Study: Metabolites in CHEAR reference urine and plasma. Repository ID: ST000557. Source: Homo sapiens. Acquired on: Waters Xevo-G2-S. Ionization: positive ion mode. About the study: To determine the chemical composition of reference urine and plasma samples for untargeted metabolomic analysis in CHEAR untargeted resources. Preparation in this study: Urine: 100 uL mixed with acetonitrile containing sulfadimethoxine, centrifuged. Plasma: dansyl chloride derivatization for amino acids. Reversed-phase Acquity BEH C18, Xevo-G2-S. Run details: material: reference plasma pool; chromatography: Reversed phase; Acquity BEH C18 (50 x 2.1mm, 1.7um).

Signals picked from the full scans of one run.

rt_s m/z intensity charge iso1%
5 537.541 8.9e1 - -
7 242.269 1.6e2 - -
7 111.020 1.2e2 - -
7 131.527 8.5e1 - -
9 131.538 1.6e2 - -
9 896.635 2.5e1 - -
10 720.166 6.0e1 - -
10 839.147 2.2e1 - -
11 838.603 6.1e1 1 43
11 111.015 4.4e1 - -
12 565.593 3.6e1 1 53
12 614.368 2.1e1 - -
13 146.976 1.4e2 - -
14 242.281 1.1e2 - -
14 102.126 9.9e1 - -
14 139.982 8.6e1 - -
14 132.537 3.9e1 - -
14 664.440 3.2e1 - -
14 758.596 2.5e1 - -
16 112.017 1.2e2 - -
16 242.292 1.1e2 - -
16 780.518 3.8e1 - -
16 510.397 3.7e1 - -
17 722.994 3.5e1 - -
17 739.528 1.9e1 - -
18 141.982 1.7e2 - -
18 184.993 1.2e2 - -
18 565.575 6.5e1 - -
18 537.544 5.3e1 - -
19 146.981 2.0e2 - -
19 284.912 5.4e1 - -
19 722.532 4.2e1 - -
19 809.552 3.6e1 - -
19 103.130 3.4e1 - -
20 111.022 1.6e2 - -
20 139.991 1.2e2 1 18
20 171.142 4.9e1 - -
20 131.524 3.8e1 - -
21 146.984 9.0e1 - -
22 131.532 1.3e2 - -
23 538.555 2.0e1 - -
24 132.532 7.5e1 - -
24 132.540 4.6e1 - -
25 809.620 4.4e1 - -
26 144.982 1.9e2 - -
26 112.027 4.2e1 - -
31 876.785 5.4e1 - -
32 875.802 3.6e1 - -
37 144.981 1.5e2 - -
39 617.543 7.8e1 - -
40 449.342 1.9e2 - -
41 280.091 1.9e2 - -
44 664.428 7.2e1 - -
44 722.506 6.4e1 - -
44 730.502 5.5e1 - -
44 663.483 5.2e1 - -
44 846.556 3.8e1 - -
46 312.081 1.3e2 - -
46 642.448 5.7e1 - -
46 635.931 4.3e1 - -
47 722.539 9.4e1 - -
47 781.080 9.4e1 - -
47 925.673 5.4e1 - -
47 867.635 5.1e1 - -
48 700.525 1.1e2 - -
48 868.103 7.3e1 - -
48 896.645 5.5e1 - -
48 904.607 3.8e1 - -
48 759.198 3.6e1 - -
49 751.505 7.2e1 - -
49 751.524 6.9e1 - -
49 722.483 6.3e1 - -
50 700.815 6.5e1 - -
50 338.354 6.4e1 - -
50 816.102 5.9e1 - -
50 809.543 5.6e1 - -
50 701.167 3.6e1 - -
51 693.996 8.5e1 - -
51 662.163 3.7e1 - -
51 778.893 3.6e1 - -
51 797.285 3.4e1 - -
52 635.956 9.3e1 - -
52 554.429 8.2e1 - -
52 672.411 3.5e1 - -
52 797.232 3.5e1 - -
53 780.588 5.5e1 - -
53 635.466 5.3e1 - -
54 131.538 8.3e1 - -
54 780.568 6.4e1 - -
54 661.818 3.7e1 - -
54 955.639 3.4e1 - -
55 694.005 6.0e1 - -
55 577.930 5.5e1 - -
56 537.532 7.4e1 - -
56 566.570 4.0e1 - -
56 780.555 3.2e1 - -
57 751.997 5.5e1 - -
57 868.575 3.5e1 - -
58 141.985 7.2e1 - -
58 286.902 6.3e1 - -
59 131.530 9.9e1 - -
59 693.533 5.4e1 - -
59 867.596 5.1e1 - -
59 548.420 5.0e1 - -
59 663.461 4.6e1 - -
59 141.980 3.9e1 - -
59 839.134 3.5e1 - -
59 722.457 2.1e1 - -
60 105.953 7.5e1 - -
60 694.520 5.7e1 - -
60 606.461 5.3e1 - -
60 752.518 3.8e1 - -
60 700.544 3.7e1 - -
61 131.535 2.0e2 - -
61 139.986 1.7e2 - -
61 635.449 9.2e1 - -
61 809.585 8.1e1 - -
61 103.965 7.0e1 - -
61 809.611 5.4e1 - -
61 593.601 4.0e1 - -
62 103.955 1.5e2 - -
62 139.978 6.6e1 - -
62 665.012 6.1e1 - -
62 105.962 3.8e1 - -
62 121.970 3.5e1 - -
62 730.528 3.4e1 - -
63 103.960 1.9e2 - -
63 103.950 8.7e1 - -
63 742.538 3.8e1 - -
64 131.543 6.9e1 - -
64 867.610 2.8e1 - -
64 810.596 2.2e1 - -
65 284.914 1.0e2 - -
65 664.438 5.4e1 - -
65 904.621 2.3e1 - -
65 693.468 2.0e1 - -
66 614.419 7.7e1 - -
66 838.596 7.5e1 - -
66 846.600 5.2e1 - -
66 556.374 5.1e1 - -
66 440.288 1.9e1 - -
67 311.075 8.3e1 - -
67 554.430 1.9e1 - -
68 132.539 6.1e1 - -
68 565.552 4.0e1 - -
68 642.785 3.6e1 - -
69 112.020 5.4e1 - -
69 758.540 4.2e1 - -
70 101.107 1.0e2 - -
70 954.693 6.8e1 - -
70 664.981 5.6e1 - -
71 131.538 1.8e2 - -
71 102.139 8.1e1 - -
71 723.025 6.2e1 - -
73 279.110 8.9e1 - -
73 925.665 6.5e1 - -
73 147.933 6.4e1 - -
73 171.188 3.8e1 - -
74 139.991 2.0e2 - -
74 111.018 1.3e2 - -
75 141.987 6.4e1 - -
75 448.227 5.5e1 - -
75 693.992 5.4e1 - -
78 144.990 1.4e2 - -
79 722.502 6.1e1 - -
79 130.170 3.8e1 - -
80 132.532 3.8e1 - -
82 184.985 7.5e1 - -
82 171.149 3.6e1 - -
83 466.346 3.6e1 - -
83 758.877 2.7e1 - -
84 130.157 1.2e2 - -
84 111.025 9.3e1 - -
85 537.531 5.6e1 - -
87 144.975 1.0e2 - -
89 566.568 5.6e1 - -
90 537.521 1.1e2 - -
91 112.024 9.0e1 - -
91 537.553 8.7e1 - -
91 781.074 5.6e1 - -
92 130.154 1.8e2 - -
92 867.600 7.3e1 - -
92 700.878 6.4e1 - -
92 149.937 5.2e1 - -
93 184.996 1.4e2 - -
93 146.990 1.3e2 - -
93 105.958 6.9e1 - -
94 130.165 1.8e2 - -
94 147.937 1.5e2 - -
94 111.028 1.2e2 - -
94 103.954 9.5e1 - -
94 538.542 3.5e1 - -
95 739.536 1.3e2 - -
95 681.174 3.9e1 - -
96 112.018 1.9e2 - -
96 141.981 1.5e2 - -
96 635.454 9.4e1 - -
96 635.415 4.8e1 - -
97 141.986 1.3e2 - -
97 780.572 6.4e1 - -
97 780.541 5.9e1 - -
97 614.414 5.6e1 - -
97 752.033 5.3e1 - -
97 242.286 4.6e1 - -
98 896.635 8.5e1 - -
98 664.965 7.6e1 - -
98 868.090 4.3e1 - -
99 722.553 9.1e1 - -
99 492.821 6.5e1 - -
99 838.602 5.5e1 - -
100 494.822 1.5e2 - -
100 494.788 1.0e2 - -
100 751.558 7.6e1 - -
100 867.650 7.1e1 - -
100 635.966 7.1e1 - -
100 598.443 3.5e1 - -
101 925.694 6.1e1 - -
101 751.592 5.1e1 - -
102 700.504 8.5e1 - -
102 722.517 5.6e1 - -
103 494.840 8.7e1 - -
104 146.987 1.4e2 - -
104 132.536 9.4e1 - -
104 221.025 8.6e1 - -
104 122.097 5.5e1 - -
105 191.149 8.9e1 - -
106 112.013 1.0e2 - -
106 642.469 8.0e1 - -
106 122.101 6.6e1 - -
107 443.209 1.1e2 - -
108 664.470 9.3e1 - -
108 124.091 7.2e1 - -
109 606.444 5.8e1 - -
110 537.554 9.7e1 - -
110 239.063 7.7e1 - -
111 286.902 1.7e2 - -
111 84.045 1.1e2 - -
112 494.817 1.6e2 - -
114 535.322 1.7e2 - -
114 74.095 1.2e2 - -
114 565.542 1.0e2 - -
114 751.539 9.2e1 - -
114 133.064 9.0e1 - -
114 556.378 5.2e1 - -
115 548.375 1.3e2 - -
115 132.034 8.4e1 - -
115 642.493 6.5e1 - -
115 664.448 5.6e1 - -
116 221.019 1.8e2 - -
116 108.071 1.3e2 - -
116 730.502 7.2e1 - -
117 286.927 1.2e2 - -
117 693.990 5.6e1 - -
118 171.149 1.2e2 - -
119 184.978 1.4e2 - -
120 141.990 1.9e2 - -
121 104.113 1.4e2 - -
121 565.555 1.3e2 - -
122 767.557 1.6e2 - -
122 104.102 1.1e2 - -
123 795.552 1.2e2 - -
124 784.995 1.9e2 - -
124 836.574 1.9e2 - -
125 785.962 1.8e2 - -
125 280.096 1.6e2 - -
126 836.665 1.9e2 - -
126 820.639 1.9e2 - -
126 792.601 1.6e2 - -
126 769.644 1.5e2 - -
126 743.601 1.4e2 - -
126 786.868 8.1e1 - -
127 808.932 1.8e2 - -
127 822.628 1.5e2 - -
128 782.842 1.8e2 - -
128 805.557 1.4e2 - -
129 789.564 1.7e2 - -
129 771.594 1.5e2 - -
129 773.611 1.4e2 - -
129 758.994 1.2e2 - -
130 798.514 1.7e2 - -
130 766.623 1.6e2 - -
130 177.108 1.3e2 - -
131 792.555 1.9e2 - -
131 813.563 1.8e2 - -
131 796.520 1.2e2 - -
132 827.625 1.6e2 - -
132 789.003 1.5e2 - -
132 772.637 1.5e2 - -
132 145.133 1.5e2 - -
132 774.611 1.4e2 - -
132 803.557 1.2e2 - -
133 732.591 1.9e2 - -
133 406.775 1.4e2 - -
134 407.255 1.8e2 - -
134 812.701 1.5e2 - -
137 434.277 1.8e2 - -
138 114.018 2.0e2 - -
138 811.714 1.9e2 - -
139 114.022 2.0e2 - -
139 434.787 1.3e2 - -
139 705.620 1.3e2 - -
139 433.783 1.2e2 - -
139 133.065 1.2e2 - -
140 730.521 2.0e2 - -
141 393.243 1.8e2 - -
141 145.990 1.3e2 - -
142 160.135 1.5e2 - -
144 143.989 1.8e2 - -
145 97.975 1.9e2 - -
146 139.960 1.9e2 - -
146 135.997 1.9e2 - -
146 564.257 1.8e2 - -
146 565.587 1.7e2 - -
146 287.892 1.7e2 - -
147 506.356 1.0e2 - -
151 146.121 2.0e2 - -
153 133.921 1.6e2 - -
153 175.948 9.9e1 - -
154 133.928 1.4e2 - -
154 146.062 9.3e1 - -
155 175.954 1.9e2 - -
155 130.161 9.8e1 - -
158 111.096 1.0e2 - -
158 138.005 8.1e1 - -
158 149.083 5.9e1 - -
159 175.124 1.5e2 - -
160 171.146 1.8e2 - -
160 172.983 1.6e2 - -
160 298.820 7.3e1 - -
162 280.091 1.5e2 - -
164 109.019 1.3e2 - -
164 108.075 1.2e2 - -
164 242.293 7.6e1 - -
164 176.963 7.1e1 - -
165 98.987 7.5e1 - -
166 279.074 2.0e2 - -
167 280.108 1.3e2 - -
167 107.061 9.4e1 - -
168 170.971 1.3e2 - -
170 171.147 1.6e2 - -
170 221.019 1.3e2 - -
170 120.082 1.2e2 - -
170 174.091 1.2e2 - -
170 146.066 6.1e1 - -
174 98.985 7.7e1 - -
175 99.515 1.9e2 - -
176 131.536 1.1e2 - -
177 115.066 1.8e2 - -
177 171.151 1.3e2 - -
178 183.997 1.8e2 - -
178 138.985 1.7e2 - -
178 317.062 1.3e2 - -
178 112.027 1.2e2 - -
179 180.991 2.0e2 - -
179 103.957 1.7e2 - -
179 135.991 1.5e2 - -
179 142.113 8.9e1 - -
180 234.951 1.6e2 - -
180 131.938 1.4e2 - -
180 139.970 1.2e2 - -
180 184.987 1.1e2 - -
180 183.977 9.1e1 - -
181 96.956 1.5e2 - -
181 124.090 1.4e2 - -
181 96.969 1.0e2 - -
181 99.005 9.3e1 - -
181 86.095 8.3e1 - -
182 139.981 1.9e2 - -
182 89.628 1.7e2 - -
182 160.024 1.7e2 - -
182 170.971 1.7e2 - -
182 136.064 1.6e2 - -
182 281.001 1.1e2 - -
183 129.510 1.9e2 - -
183 311.991 1.4e2 - -
183 299.073 1.4e2 - -
183 173.124 1.4e2 - -
183 100.508 1.1e2 - -
183 170.963 9.0e1 - -
183 117.070 8.5e1 - -
185 97.972 8.9e1 - -
186 243.286 1.9e2 - -
186 88.506 1.5e2 - -
186 97.967 1.1e2 - -
187 88.510 2.0e2 - -
187 183.984 1.9e2 - -
187 97.521 1.1e2 - -
187 224.130 9.2e1 - -
187 659.013 8.2e1 - -
190 98.988 1.2e2 - -
190 234.966 1.1e2 - -
192 342.037 2.0e2 - -
192 279.117 1.6e2 - -
192 133.060 1.2e2 - -
192 582.601 7.9e1 - -
193 97.516 1.8e2 - -
193 141.984 1.6e2 - -
195 182.963 1.1e2 - -
196 194.117 1.5e2 - -
196 111.526 1.1e2 - -
